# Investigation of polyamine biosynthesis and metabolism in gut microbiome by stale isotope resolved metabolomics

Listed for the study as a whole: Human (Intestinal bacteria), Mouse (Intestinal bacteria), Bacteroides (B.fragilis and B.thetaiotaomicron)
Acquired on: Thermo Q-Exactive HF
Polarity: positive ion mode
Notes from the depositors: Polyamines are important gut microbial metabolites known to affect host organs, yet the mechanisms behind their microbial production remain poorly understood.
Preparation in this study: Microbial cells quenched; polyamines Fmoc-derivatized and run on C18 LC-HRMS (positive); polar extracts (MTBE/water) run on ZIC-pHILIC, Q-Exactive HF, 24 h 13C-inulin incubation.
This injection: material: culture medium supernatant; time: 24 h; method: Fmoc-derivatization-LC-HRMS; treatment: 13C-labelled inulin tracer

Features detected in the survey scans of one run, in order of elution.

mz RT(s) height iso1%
81.0704 375 2.2e6 -
104.0499 375 1.6e6 -
355.2615 375 5.3e5 -
101.0965 376 1.4e6 -
366.1274 376 7.6e5 32
264.1984 376 6.6e5 -
123.1169 376 6.4e5 -
280.0756 376 6.2e5 -
246.1878 376 1.3e6 -
384.1379 376 8.0e5 29
169.1412 376 7.0e5 -
343.1115 376 5.2e5 -
252.0806 377 5.4e5 18
373.3029 377 5.0e5 -
245.1845 377 4.4e5 -
139.1115 377 1.6e6 -
85.0653 377 8.7e5 -
91.0394 378 1.7e6 -
101.0964 378 1.6e6 -
242.2837 378 1.0e6 16
87.0809 378 8.3e5 -
149.0447 378 5.8e5 -
119.0856 378 1.8e6 12
147.0802 378 8.5e5 12
83.0860 378 5.9e5 -
136.0213 379 1.9e6 -
101.0964 379 1.6e6 -
130.1544 379 1.2e6 -
137.1323 379 9.7e5 -
113.0962 379 6.4e5 -
139.1115 380 1.6e6 -
101.0963 380 1.6e6 -
460.1918 380 7.1e5 21
149.0447 380 6.2e5 -
130.1548 381 9.9e5 -
437.1621 382 2.3e6 4
465.1935 382 8.4e5 4
442.1173 382 4.6e5 -
420.1355 382 2.7e6 5
95.0859 382 6.7e5 -
136.0214 382 1.8e6 -
101.0964 383 1.6e6 -
91.0395 383 1.5e6 -
419.1321 383 8.0e5 -
436.1587 383 6.5e5 -
130.1226 383 4.8e5 -
136.0214 383 1.9e6 -
85.0653 383 9.9e5 -
120.0237 383 5.1e5 -
79.0549 384 1.9e6 -
91.0394 384 1.7e6 5
149.0447 384 5.7e5 -
80.0500 384 1.3e6 -
130.1542 384 1.2e6 -
136.0214 385 1.8e6 -
130.1987 385 4.5e5 -
104.0497 385 2.9e6 -
81.0704 385 2.5e6 -
87.0445 385 7.1e5 -
262.0970 385 5.0e5 20
102.1280 385 1.6e6 -
91.0394 385 1.6e6 -
101.0964 385 1.6e6 -
293.2604 385 5.2e5 -
158.0027 386 1.4e6 -
139.1116 386 1.6e6 -
136.0213 387 1.8e6 -
130.1542 388 1.2e6 -
88.1125 388 1.2e6 -
88.0761 388 5.5e5 -
81.0704 388 2.5e6 -
150.0265 388 1.1e6 -
102.0916 388 8.3e5 -
298.0596 389 8.2e5 -
130.1990 389 4.4e5 -
97.0651 389 5.7e5 -
130.1184 389 4.5e5 -
91.0394 389 1.9e6 -
101.0964 389 1.6e6 -
130.1543 389 1.3e6 -
143.1066 389 5.4e5 5
130.1199 390 4.4e5 -
137.1323 390 9.6e5 -
149.0447 390 6.0e5 -
167.9934 391 6.3e5 -
139.1116 391 1.6e6 -
85.0653 391 9.8e5 -
102.1280 391 1.8e6 -
91.0394 391 1.7e6 -
101.0964 391 1.7e6 -
87.0809 391 8.2e5 -
136.0213 392 1.8e6 -
130.1226 392 4.8e5 8
81.0704 392 2.5e6 -
83.0860 392 6.3e5 6
111.1170 392 5.2e5 -
116.0527 392 1.7e6 -
91.0394 392 1.7e6 -
101.0964 392 1.6e6 -
183.0803 392 5.6e5 -
148.1119 392 5.6e5 12
136.0214 393 1.8e6 -
80.0500 393 1.4e6 -
166.1225 393 1.1e6 14
280.1031 393 5.6e5 -
143.0393 394 4.4e5 -
81.0704 394 2.5e6 -
87.0809 394 8.0e5 -
101.0964 394 1.6e6 -
104.0497 395 3.0e6 -
79.0548 395 1.9e6 -
130.1539 395 1.4e6 -
83.0860 395 6.7e5 12
149.0447 395 6.3e5 -
87.0445 395 6.0e5 -
373.2730 395 6.1e5 28
88.1125 396 1.2e6 -
79.0548 397 1.7e6 -
266.1721 397 7.0e5 -
198.1849 397 5.6e5 -
180.1744 397 5.9e5 13
262.1827 397 5.2e5 -
289.2480 397 4.5e5 20
208.0965 398 9.6e5 15
91.0394 398 1.7e6 -
79.0548 399 1.9e6 -
130.1186 399 4.5e5 -
81.0704 399 2.4e6 -
137.1322 399 9.6e5 18
195.0802 399 7.9e5 14
295.0960 399 4.6e5 23
149.0447 399 7.4e5 -
136.0213 400 1.8e6 -
139.1115 400 1.7e6 -
130.1988 400 4.7e5 -
108.0527 400 1.1e6 -
95.0859 401 6.8e5 -
81.0704 401 2.5e6 -
216.1591 401 1.4e6 13
130.1546 401 1.3e6 -
118.0863 401 6.8e5 -
130.1543 402 1.5e6 -
130.1187 402 5.0e5 -
195.1377 403 6.2e5 15
170.1173 403 5.6e5 -
79.0548 403 1.8e6 -
448.1304 404 1.2e6 -
324.1224 404 9.6e5 -
87.0445 404 7.0e5 -
130.1988 404 4.8e5 -
80.0500 404 1.2e6 -
465.1570 404 1.2e6 -
130.1541 405 1.3e6 -
136.0214 405 1.8e6 -
211.1801 405 1.5e6 -
207.1780 405 9.7e5 -
313.2865 405 8.9e5 -
166.1588 405 5.4e5 -
79.0548 406 1.8e6 -
433.1851 406 4.5e5 -
101.0964 406 1.6e6 9
366.3342 406 6.7e5 -
371.2895 406 4.9e5 -
211.0750 406 4.4e5 -
130.1197 406 4.3e5 -
81.0704 407 2.3e6 10
80.0500 407 1.2e6 -
357.2772 407 6.9e5 -
130.1989 407 4.7e5 -
329.2459 408 2.0e6 -
355.1645 408 6.7e5 -
81.0704 408 2.2e6 -
136.0214 408 1.8e6 -
328.2425 408 6.3e5 -
130.1224 408 4.9e5 -
332.0886 408 4.4e5 -
193.0646 409 1.2e6 17
373.2730 409 9.2e5 25
234.0909 409 9.1e5 21
165.0697 409 2.7e6 -
139.1115 409 1.9e6 -
149.0447 409 6.4e5 -
265.2106 409 5.3e5 -
130.1187 409 4.7e5 -
170.1534 409 4.6e5 -
219.2053 409 2.9e6 -
81.0704 409 2.1e6 -
266.2140 409 1.7e6 -
171.1568 409 1.6e6 -
201.1948 409 1.1e6 -
218.2020 409 8.5e5 -
292.0963 409 8.3e5 22
355.2623 409 5.2e5 -
104.0497 410 2.8e6 -
173.1646 410 4.4e5 -
139.1115 410 1.9e6 12
247.2001 410 1.4e6 -
169.1412 410 1.1e6 -
166.0730 410 4.6e5 -
91.0394 410 1.8e6 5
136.0214 410 1.8e6 -
190.2071 410 4.7e5 -
101.0964 411 1.4e6 -
137.1322 411 9.3e5 -
91.0394 412 1.6e6 6
323.1989 412 8.3e5 -
85.0653 412 9.4e5 5
334.2944 412 8.2e5 22
139.1115 413 1.8e6 -
130.1188 413 5.0e5 -
290.2684 413 2.5e6 20
362.3257 413 1.5e6 30
186.2213 413 9.0e5 18
91.0394 414 1.7e6 -
85.0652 414 8.5e5 -
87.0445 414 7.7e5 -
421.1097 414 5.5e5 22
516.2069 414 5.4e5 27
139.1115 415 1.7e6 -
399.1278 415 5.4e5 -
265.0702 415 5.1e5 18
104.0497 415 2.6e6 -
130.1984 415 5.2e5 -
444.1856 415 6.4e5 27
353.1952 415 4.8e5 27
130.1222 415 4.8e5 -
130.1543 416 1.3e6 -
307.1847 416 8.6e5 -
330.1699 416 5.7e5 -
324.2112 416 2.5e6 -
262.1827 416 2.6e6 -
261.1794 416 1.1e6 -
244.1722 416 6.6e5 -
352.2424 416 6.0e5 -
308.1881 417 2.7e6 -
353.2458 417 1.9e6 -
85.0653 417 9.4e5 -
130.1193 417 5.3e5 7
290.1776 417 5.2e5 -
139.1115 417 1.5e6 -
149.0447 417 5.6e5 -
130.1543 418 1.3e6 -
130.1990 419 5.0e5 -
104.0497 420 2.5e6 -
149.0447 420 6.1e5 -
81.0704 420 2.4e6 -
91.0394 420 1.8e6 -
130.1189 420 4.9e5 -
102.1280 420 1.8e6 -
87.0445 420 1.6e6 -
195.0802 420 1.2e6 -
88.0761 421 5.2e5 -
139.1116 421 1.7e6 -
117.0911 421 4.5e5 -
238.0858 421 8.9e5 -
393.1667 421 5.3e5 -
114.0915 422 3.0e6 -
179.0852 422 2.3e6 -
129.1274 422 8.1e5 -
106.0865 422 6.3e5 -
153.0908 422 2.5e6 10
79.0548 422 1.9e6 -
149.0959 422 1.5e6 -
127.0754 422 1.2e6 9
85.0653 422 1.0e6 -
95.0859 422 6.7e5 -
87.0445 422 2.4e6 -
133.1010 422 1.5e6 13
731.3964 422 1.3e6 44
111.0806 422 1.2e6 10
372.2374 422 1.1e6 21
149.9773 422 7.7e5 -
83.0860 422 6.8e5 -
131.1647 422 6.4e5 -
377.1927 423 2.9e6 25
125.0961 423 7.2e5 8
337.2003 423 6.2e5 -
302.2685 423 5.3e5 -
130.1988 423 5.1e5 -
135.0804 423 4.7e5 -
461.1798 423 6.4e5 -
284.1642 423 5.9e5 -
115.0754 423 4.5e5 -
102.1280 423 1.7e6 -
127.1118 423 7.9e5 -
114.0915 424 2.9e6 -
87.0445 424 2.6e6 -
91.0394 424 1.5e6 -
329.2458 424 8.6e5 -
129.0910 424 5.4e5 -
131.1565 424 7.8e5 -
147.0802 424 6.0e5 -
130.1224 424 5.2e5 -
353.1952 425 4.4e5 23
81.0704 425 2.4e6 -
131.1560 425 8.3e5 -
236.1407 425 7.7e5 -
371.2059 425 6.3e5 31
437.1337 425 5.7e5 30
115.0754 425 4.8e5 -
101.0964 425 1.7e6 -
122.0635 425 9.6e5 -
130.1186 426 5.2e5 -
130.1539 426 1.6e6 -
136.0214 427 2.0e6 -
102.1280 427 1.7e6 -
148.0424 427 2.6e6 -
389.1886 427 3.0e6 26
122.0635 427 1.6e6 -
366.1127 427 1.1e6 24
105.0371 427 6.1e5 -
123.0805 427 5.5e5 -
114.0915 428 3.0e6 -
88.0761 428 5.8e5 -
91.0394 428 1.7e6 -
139.1116 428 1.6e6 -
400.1861 428 8.6e5 -
355.1281 429 1.4e6 27
100.0396 429 1.2e6 -
377.1101 429 6.6e5 24
304.2841 430 2.2e6 18
130.1989 430 5.3e5 -
191.1639 430 4.7e5 -
373.2730 430 4.6e5 -
391.2835 430 1.6e6 -
88.1125 431 1.5e6 -
80.0500 431 1.4e6 -
130.1184 431 5.6e5 -
456.1887 431 1.2e6 24
149.0595 431 9.6e5 -
238.1182 431 5.4e5 -
101.0964 432 1.7e6 -
241.1331 432 1.4e6 -
479.2647 432 5.2e5 29
81.0704 432 2.4e6 -
116.0527 432 1.7e6 -
104.0497 433 3.0e6 -
87.0809 433 9.0e5 -
91.0394 433 1.5e6 -
136.0214 433 1.8e6 -
158.0027 433 8.6e5 -
266.1171 433 8.2e5 20
281.0409 433 7.2e5 -
81.0704 434 2.6e6 -
286.2736 434 1.6e6 18
130.1190 434 5.2e5 -
98.5123 434 5.8e5 -
130.1549 435 1.8e6 -
195.0802 435 1.1e6 -
91.0394 435 1.6e6 -
214.2525 435 5.1e5 -
136.0214 435 1.8e6 -
130.1998 435 4.7e5 -
444.1856 435 4.4e5 -
89.0601 436 3.1e6 -
416.1544 436 1.1e6 24
457.1863 436 1.9e6 28
130.1982 436 5.3e5 -
305.2874 436 4.4e5 -
102.1280 437 1.9e6 -
130.1196 438 5.2e5 -
187.1148 438 7.4e5 18
149.0447 438 6.4e5 -
91.0394 438 1.8e6 -
85.0653 438 9.8e5 -
131.1560 439 8.6e5 -
130.1542 439 1.6e6 -
316.2841 439 2.5e6 20
80.0500 440 1.3e6 -
290.1859 440 6.3e5 -
130.1988 440 5.8e5 -
131.1568 440 5.3e5 -
130.1182 440 4.7e5 -
150.0265 440 1.2e6 -
130.1654 441 1.2e6 -
130.1669 441 5.3e5 -
104.0497 441 2.3e6 -
130.1197 441 5.5e5 7
193.0646 442 6.3e5 -
136.0214 442 1.8e6 -
286.2736 442 1.3e6 -
163.0751 442 6.3e5 -
130.1993 442 5.9e5 -
85.0653 443 8.7e5 5
522.1865 443 6.1e5 30
180.1744 443 3.0e6 14
226.1797 443 1.5e6 -
131.1648 443 5.7e5 -
87.0445 444 1.8e6 -
343.2949 444 6.8e5 19
270.2535 444 5.6e5 -
102.1280 444 1.9e6 -
139.1115 444 1.5e6 -
130.1185 444 4.8e5 -
88.1125 444 1.6e6 -
149.0447 444 5.5e5 -
150.0265 445 1.6e6 -
208.1693 445 1.2e6 17
247.1776 445 8.3e5 -
223.0960 445 5.4e5 16
